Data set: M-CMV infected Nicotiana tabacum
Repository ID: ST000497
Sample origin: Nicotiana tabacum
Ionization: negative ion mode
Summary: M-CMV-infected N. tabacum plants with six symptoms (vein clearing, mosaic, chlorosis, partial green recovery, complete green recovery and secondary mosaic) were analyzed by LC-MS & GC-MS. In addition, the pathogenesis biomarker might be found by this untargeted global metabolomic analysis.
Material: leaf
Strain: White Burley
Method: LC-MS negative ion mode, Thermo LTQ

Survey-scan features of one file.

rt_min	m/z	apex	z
5.00	307.3	7.2e3	-
5.01	323.3	1.7e4	1
5.02	171.1	1.9e4	-
5.03	309.3	3.0e4	-
5.04	337.2	7.9e4	1
5.04	380.6	2.4e4	1
5.04	292.1	1.4e4	-
5.05	491.4	2.3e4	1
5.05	307.2	1.1e4	-
5.06	365.3	1.5e4	1
5.06	250.2	7.8e3	-
5.06	277.2	9.8e3	-
5.08	243.1	7.2e3	-
5.09	315.3	2.0e4	-
5.09	483.1	1.8e4	1
5.09	183.1	1.6e4	-
5.10	447.2	3.4e4	1
5.10	267.3	2.8e4	-
5.10	437.4	8.3e3	1
5.11	365.3	2.8e4	1
5.12	269.3	2.8e4	1
5.12	321.2	6.9e3	-
5.13	194.1	8.8e3	-
5.14	293.2	2.2e5	1
5.14	291.3	1.3e5	1
5.14	327.3	7.4e3	1
5.15	315.4	7.4e4	1
5.15	699.1	2.2e4	1
5.15	309.2	1.9e4	-
5.15	277.3	1.3e4	-
5.16	185.1	2.4e4	-
5.16	271.3	1.7e4	1
5.17	607.1	2.1e4	1
5.17	106.3	6.8e3	-
5.19	315.4	7.9e4	1
5.19	313.3	3.6e4	1
5.19	381.2	1.4e4	-
5.20	593.2	1.3e4	-
5.21	321.2	4.5e4	1
5.21	635.1	3.0e4	1
5.21	263.2	1.6e4	-
5.21	309.3	1.3e4	-
5.21	412.9	8.1e3	-
5.21	324.9	7.4e3	-
5.21	293.3	6.2e4	1
5.21	413.1	1.4e4	1
5.21	92.3	1.1e4	-
5.21	691.3	8.8e3	1
5.21	193.3	8.2e3	-
5.21	457.8	7.8e3	-
5.21	579.1	6.6e3	-
5.22	311.3	4.7e4	-
5.22	383.3	2.3e4	1
5.22	633.1	2.3e4	1
5.22	343.3	1.5e4	1
5.22	365.3	1.4e4	1
5.22	277.3	8.6e3	-
5.22	775.5	7.4e3	1
5.22	382.5	6.9e3	-
5.23	319.4	9.1e3	-
5.24	621.2	2.3e5	1
5.24	222.4	1.4e4	1
5.24	593.2	1.3e4	1
5.26	199.2	1.4e5	1
5.26	699.2	4.6e4	1
5.27	323.3	6.6e3	1
5.28	295.3	1.8e5	1
5.28	297.3	1.3e5	1
5.29	277.2	4.6e4	1
5.29	593.0	1.9e4	1
5.29	339.0	1.2e4	1
5.29	307.3	9.1e3	1
5.30	249.3	4.6e4	1
5.30	663.1	2.3e4	1
5.30	243.2	6.5e3	1
5.30	265.3	1.6e5	1
5.30	326.9	5.1e4	-
5.30	299.4	3.3e4	1
5.30	358.9	2.2e4	1
5.30	329.2	6.4e3	-
5.30	349.2	6.2e3	-
5.31	900.8	3.2e4	1
5.31	321.2	2.3e4	1
5.31	291.3	7.4e3	-
5.31	365.4	7.3e3	-
5.32	635.1	4.6e5	1
5.32	551.2	9.4e3	-
5.32	671.4	8.0e3	1
5.33	238.4	1.3e4	-
5.33	225.2	7.8e3	-
5.33	427.1	6.1e5	-
5.33	429.1	4.2e4	-
5.33	914.5	1.2e4	1
5.33	449.5	8.0e3	-
5.33	545.2	7.5e3	-
5.34	213.2	1.3e7	1
5.34	719.6	2.7e4	1
5.34	259.0	2.4e4	-
5.34	392.7	1.2e4	-
5.34	885.2	7.0e3	-
5.35	293.3	2.3e4	1
5.35	271.4	1.0e4	-
5.35	92.2	8.4e3	-
5.35	372.4	6.8e3	-
5.35	593.1	2.8e4	1
5.35	299.4	2.1e4	-
5.36	297.3	9.2e4	-
5.36	677.1	4.5e4	1
5.36	862.4	7.3e3	-
5.36	577.4	7.0e3	-
5.37	311.3	2.0e5	1
5.37	372.9	8.1e4	1
5.37	309.3	1.1e4	-
5.37	642.5	7.1e3	-
5.38	657.5	2.3e4	1
5.38	92.4	1.2e4	-
5.38	235.3	1.1e4	1
5.38	395.2	8.3e3	-
5.38	251.4	6.5e3	-
5.38	269.3	2.5e4	1
5.38	718.9	7.8e3	-
5.39	321.4	9.8e3	1
5.39	421.4	6.6e3	-
5.39	481.5	6.2e3	-
5.40	913.4	2.2e4	-
5.40	353.3	8.1e3	-
5.40	300.3	6.9e3	-
5.40	845.4	6.4e3	-
5.40	352.3	6.3e3	-
5.40	254.4	4.7e6	1
5.40	253.6	1.7e6	-
5.40	252.6	2.7e5	-
5.40	509.4	1.6e5	-
5.40	508.6	8.5e4	-
5.40	507.5	3.3e4	-
5.40	505.4	3.0e4	1
5.40	641.6	1.1e4	-
5.40	511.5	1.0e4	1
5.40	771.9	8.3e3	-
5.41	819.7	8.9e3	1
5.41	653.4	8.8e3	-
5.41	506.4	7.4e3	-
5.42	227.3	1.9e5	1
5.42	655.6	2.5e4	-
5.42	277.3	1.9e5	1
5.42	221.3	9.7e3	-
5.43	295.3	1.2e4	1
5.43	663.0	7.0e3	-
5.44	325.4	2.7e5	1
5.44	815.6	1.1e5	1
5.44	386.9	7.5e4	1
5.44	669.6	3.3e4	1
5.44	409.2	9.9e3	1
5.44	659.0	7.8e3	-
5.44	770.9	7.6e3	1
5.44	595.4	7.1e3	-
5.45	656.6	1.5e4	-
5.45	293.3	2.2e4	1
5.45	321.3	1.1e4	-
5.45	354.9	8.4e3	-
5.45	373.3	8.3e3	-
5.46	111.9	5.5e4	-
5.46	244.2	1.4e4	1
5.46	485.3	1.4e4	1
5.46	262.3	1.0e4	-
5.47	301.4	1.3e4	1
5.47	683.6	7.4e3	-
5.47	681.7	7.3e3	-
5.47	455.2	8.0e3	-
5.48	271.4	6.7e4	1
5.48	433.4	2.4e4	1
5.48	269.3	2.1e4	-
5.48	270.5	1.7e4	-
5.48	507.5	1.3e4	1
5.49	695.6	1.5e4	1
5.50	481.4	1.7e5	1
5.50	935.4	7.6e4	1
5.50	241.3	7.0e4	1
5.50	106.8	2.0e4	1
5.50	796.7	8.1e3	-
5.50	291.4	9.3e3	-
5.50	393.0	8.8e3	-
5.50	400.3	6.4e3	-
5.51	279.4	1.4e5	1
5.51	339.4	1.1e5	1
5.51	675.4	4.8e4	1
5.51	401.0	4.5e4	1
5.52	483.4	5.1e4	1
5.52	297.4	1.7e4	-
5.52	793.7	1.4e5	1
5.52	205.2	5.4e4	1
5.52	495.4	9.5e3	1
5.52	618.7	6.8e3	-
5.53	333.4	2.4e4	-
5.53	267.3	8.1e3	-
5.53	546.7	7.7e3	1
5.54	305.3	3.4e5	1
5.54	712.6	7.9e4	1
5.54	885.2	9.5e3	-
5.54	637.1	8.7e3	-
